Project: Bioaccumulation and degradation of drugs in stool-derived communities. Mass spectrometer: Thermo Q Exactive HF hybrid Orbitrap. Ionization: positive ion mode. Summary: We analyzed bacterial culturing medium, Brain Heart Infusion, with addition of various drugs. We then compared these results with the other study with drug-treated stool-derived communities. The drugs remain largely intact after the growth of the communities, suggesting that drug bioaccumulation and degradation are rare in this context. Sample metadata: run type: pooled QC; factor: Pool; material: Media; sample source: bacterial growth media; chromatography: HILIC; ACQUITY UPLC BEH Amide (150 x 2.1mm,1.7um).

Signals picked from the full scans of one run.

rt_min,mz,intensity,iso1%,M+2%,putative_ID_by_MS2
0.83,230.0732,9.9e6,16,37,C14H13ClN+
0.83,264.1960,8.5e6,17,-,
0.83,141.9587,6.6e6,-,-,
0.84,291.1260,4.0e7,18,32,carbinoxamine; C16H19ClN2O [M+H]+
0.84,293.1133,8.0e6,-,-,
0.84,267.1857,6.1e6,23,-,
0.85,308.1858,1.5e8,18,2,Buflomedil; C17H25NO4 [M+H]+
0.85,199.1231,1.1e7,14,-,C13H15N2+
0.85,157.0973,6.1e6,11,-,
0.85,185.0922,5.8e6,11,-,
0.86,88.1125,5.3e6,8,-,
0.88,298.0970,1.1e8,12,1,5'-methylthioadenosine; C11H15N5O3S [M+H]+
0.88,228.1344,6.0e7,11,1,C10H18N3O3+
0.88,278.2117,5.8e7,19,2,C17H28NO2+
0.88,151.1231,3.5e7,9,-,C9H15N2+
0.88,211.1078,1.1e7,12,-,C10H15N2O3+
0.88,213.1235,6.4e6,-,-,
0.88,136.0619,5.6e6,-,-,C5H6N5+
0.91,88.1125,5.0e6,-,-,
0.92,79.0217,3.1e8,-,-,
0.92,243.1341,8.7e6,14,-,C11H19N2O4+
0.92,262.1187,6.2e6,18,-,C13H16N3O3+
0.92,61.0402,5.0e6,-,-,
0.93,185.1074,9.1e6,16,-,C12H13N2+
0.94,379.1242,1.3e7,17,2,mefloquine; C17H16F6N2O [M+H]+
0.94,308.2222,3.2e7,19,2,
0.94,61.0402,5.3e6,-,-,
0.95,186.0762,6.3e6,10,-,C8H12NO4+
0.97,220.1181,5.9e7,9,1,pantothenic acid; C9H17NO5 [M+H]+
0.97,201.1388,3.2e7,14,1,
0.97,183.0917,5.3e6,-,-,
0.98,300.1475,4.4e7,14,31,Metoclopramide; C14H22ClN3O2 [M+H]+
0.98,370.1798,8.9e6,17,4,Amisulpride; C17H27N3O4S [M+H]+
0.99,124.0395,7.5e6,-,-,C6H6NO2+
1.00,242.1500,7.3e7,9,-,
1.00,225.1235,1.3e7,12,-,C11H17N2O3+
1.00,199.1079,3.6e7,9,1,C9H15N2O3+
1.00,264.1320,5.8e6,14,-,
1.02,211.1231,6.1e6,-,-,
1.02,411.2604,2.1e7,22,3,C20H35N4O5+
1.04,175.1078,1.3e7,9,-,
1.04,185.0922,1.2e7,9,-,C8H13N2O3+
1.04,132.1021,1.1e7,7,-,C6H14NO2+
1.04,81.0175,1.0e7,-,-,
1.04,251.0873,8.0e6,14,-,
1.04,214.1187,1.4e7,10,-,C9H16N3O3+
1.04,330.2025,1.4e7,15,3,C15H28N3O5+
1.06,230.0247,1.4e8,9,63,
1.06,124.0395,3.5e7,6,-,C6H6NO2+
1.06,81.0175,9.3e6,-,-,
1.06,79.0217,1.7e8,-,-,
1.06,234.0188,1.3e7,9,-,
1.06,102.1281,1.1e7,6,-,C6H16N+
1.06,427.2553,8.9e6,22,-,C20H35N4O6+
1.06,215.1391,5.6e6,11,-,
1.07,140.0819,8.4e6,-,-,C6H10N3O+
1.08,246.0909,6.2e6,-,-,C9H16N3O3S+
1.08,266.1653,2.9e7,17,1,Mirtazapine; C17H19N3 [M+H]+
1.09,229.0973,4.9e7,16,1,Ozagrel; C13H12N2O2 [M+H]+
1.09,150.0775,6.9e6,8,-,
1.10,227.1027,4.0e7,11,-,
1.10,209.0922,9.6e6,-,-,C10H13N2O3+
1.10,102.1282,6.7e6,-,-,C6H16N+
1.12,247.1806,5.6e7,16,-,
1.12,442.1467,1.4e7,22,9,Dofetilide; C19H27N3O5S2 [M+H]+
1.13,212.1030,7.0e7,-,-,C9H14N3O3+
1.13,249.0903,2.7e7,13,-,
1.13,195.0765,2.6e7,-,-,C9H11N2O3+
1.13,178.1339,1.0e7,9,-,C10H16N3+
1.13,81.0175,8.2e6,-,-,
1.13,230.1540,5.7e6,17,-,
1.13,195.1493,5.7e6,-,-,C11H19N2O+
1.15,226.1187,1.7e7,-,-,C10H16N3O3+
1.16,213.1063,6.8e6,-,-,
1.16,171.0765,5.7e6,7,-,
1.16,123.0918,5.1e6,-,-,C7H11N2+
1.18,170.0813,1.8e7,9,-,pyridoxine; C8H11NO3 [M+H]+
1.18,546.2701,1.1e7,-,-,
1.18,184.1081,1.0e7,9,-,C8H14N3O2+
1.18,245.0956,5.3e7,10,4,
1.18,181.0972,8.0e6,10,-,C9H13N2O2+
1.20,137.1074,3.7e7,8,-,C8H13N2+
1.20,282.1198,5.5e6,14,-,
1.21,242.0804,1.7e7,8,33,
1.21,138.0915,9.4e6,8,-,C8H12NO+
1.21,149.1074,7.9e6,-,-,C9H13N2+
1.25,276.1345,4.7e7,14,1,C14H18N3O3+
1.25,228.1344,8.4e6,-,-,C10H18N3O3+
1.25,88.1125,7.2e6,-,-,C5H14N+
1.26,259.1079,5.2e6,11,-,
1.27,123.0919,9.2e6,-,-,C7H11N2+
1.27,301.1297,5.1e6,16,-,
1.27,81.0175,5.9e6,-,-,
1.29,79.0217,1.1e8,-,-,
1.29,196.1697,1.6e7,-,-,C12H22NO+
1.29,314.1056,1.4e7,17,29,
1.29,86.0605,1.0e7,5,-,
1.29,147.0765,9.8e6,6,-,
1.30,123.0919,1.5e7,-,-,C7H11N2+
1.32,183.1129,7.5e6,11,-,
